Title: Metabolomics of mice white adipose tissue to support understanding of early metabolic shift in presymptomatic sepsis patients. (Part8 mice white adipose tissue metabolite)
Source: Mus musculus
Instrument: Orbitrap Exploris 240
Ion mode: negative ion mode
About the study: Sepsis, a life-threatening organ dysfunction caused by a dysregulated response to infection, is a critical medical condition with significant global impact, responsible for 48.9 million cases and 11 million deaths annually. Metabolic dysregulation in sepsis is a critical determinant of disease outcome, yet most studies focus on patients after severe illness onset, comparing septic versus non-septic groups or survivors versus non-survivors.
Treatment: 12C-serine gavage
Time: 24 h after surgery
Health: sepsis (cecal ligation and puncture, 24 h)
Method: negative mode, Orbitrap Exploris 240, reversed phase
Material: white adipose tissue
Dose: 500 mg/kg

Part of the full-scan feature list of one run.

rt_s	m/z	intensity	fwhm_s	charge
634	130.984	3.5e4	25	-
634	166.994	3.2e4	25	-
634	214.880	2.8e4	5	-
634	594.838	2.7e4	5	-
634	610.810	5.4e4	47	-
634	561.865	3.5e4	5	-
634	766.695	3.4e4	10	-
634	320.833	3.1e4	12	-
635	519.778	3.7e4	20	-
635	256.867	3.5e4	59	-
635	539.825	3.3e4	24	-
635	588.819	3.3e4	5	-
635	147.942	3.3e4	14	-
635	592.764	3.2e4	8	-
636	494.815	2.8e4	4	-
636	246.908	2.8e4	11	-
636	414.851	2.7e4	12	-
636	200.859	9.0e4	4	-
636	175.962	4.5e4	12	-
636	515.823	4.5e4	104	-
636	192.890	4.1e4	24	-
636	171.947	3.7e4	23	-
636	157.863	3.3e4	24	-
636	142.929	3.2e4	6	-
636	403.849	3.2e4	8	-
636	221.843	3.1e4	11	-
636	202.929	3.0e4	10	-
637	223.901	1.3e5	14	-
637	219.951	1.1e5	12	-
637	302.874	3.9e4	48	-
637	121.923	3.6e4	33	-
637	518.831	3.5e4	10	-
637	643.778	3.5e4	5	-
637	557.871	3.3e4	8	-
637	228.897	3.2e4	21	-
637	128.871	3.1e4	9	-
637	318.891	2.9e4	5	-
637	208.977	2.7e4	4	-
638	290.890	4.5e4	27	-
638	162.934	3.4e4	22	-
638	248.922	3.1e4	11	-
638	114.949	2.9e4	13	-
638	480.793	2.8e4	10	-
638	748.724	2.7e4	5	-
638	673.742	3.9e4	43	-
638	463.890	3.3e4	14	-
638	344.864	2.7e4	14	-
639	426.103	6.8e4	7	-
639	436.132	6.8e4	7	-
640	778.711	4.5e4	13	-
640	187.873	2.9e4	12	-
640	305.870	4.4e4	23	-
640	173.876	2.8e4	7	-
640	186.888	2.7e4	7	-
641	126.874	4.5e4	140	-
641	606.787	3.0e4	9	-
641	193.997	3.0e4	11	-
642	102.934	8.3e4	9	-
642	793.691	4.0e4	18	-
642	306.859	3.4e4	15	-
642	218.952	3.3e4	20	-
642	189.889	3.2e4	44	-
642	582.882	3.1e4	5	-
642	260.902	3.7e4	8	-
642	218.868	3.3e4	8	-
642	472.812	2.9e4	7	-
642	407.879	2.9e4	30	-
642	89.005	2.8e4	7	-
642	148.939	2.7e4	7	-
643	394.817	3.8e4	15	-
643	530.792	3.8e4	33	-
643	189.940	3.5e4	17	-
643	342.824	3.3e4	10	-
644	513.311	1.3e5	5	1
644	164.895	4.4e4	34	-
644	355.849	3.8e4	8	-
644	348.839	3.7e4	15	-
644	89.941	3.3e4	12	-
644	237.959	2.9e4	5	-
644	583.810	2.7e4	4	-
644	262.858	3.6e4	4	-
644	363.883	3.6e4	9	-
644	117.000	3.2e4	13	-
644	178.949	3.2e4	13	-
644	384.874	3.1e4	11	-
644	236.920	2.8e4	29	-
645	289.895	4.3e4	24	-
645	324.908	4.0e4	27	-
645	327.906	3.4e4	18	-
645	790.696	3.0e4	4	-
646	219.951	1.1e5	9	-
646	175.962	5.6e4	44	-
646	158.939	4.6e4	34	-
646	285.853	3.7e4	18	-
646	414.851	3.6e4	11	-
646	165.894	3.3e4	7	-
646	251.915	2.8e4	5	-
646	102.934	7.6e4	6	-
646	101.981	3.9e4	87	-
646	748.724	3.0e4	18	-
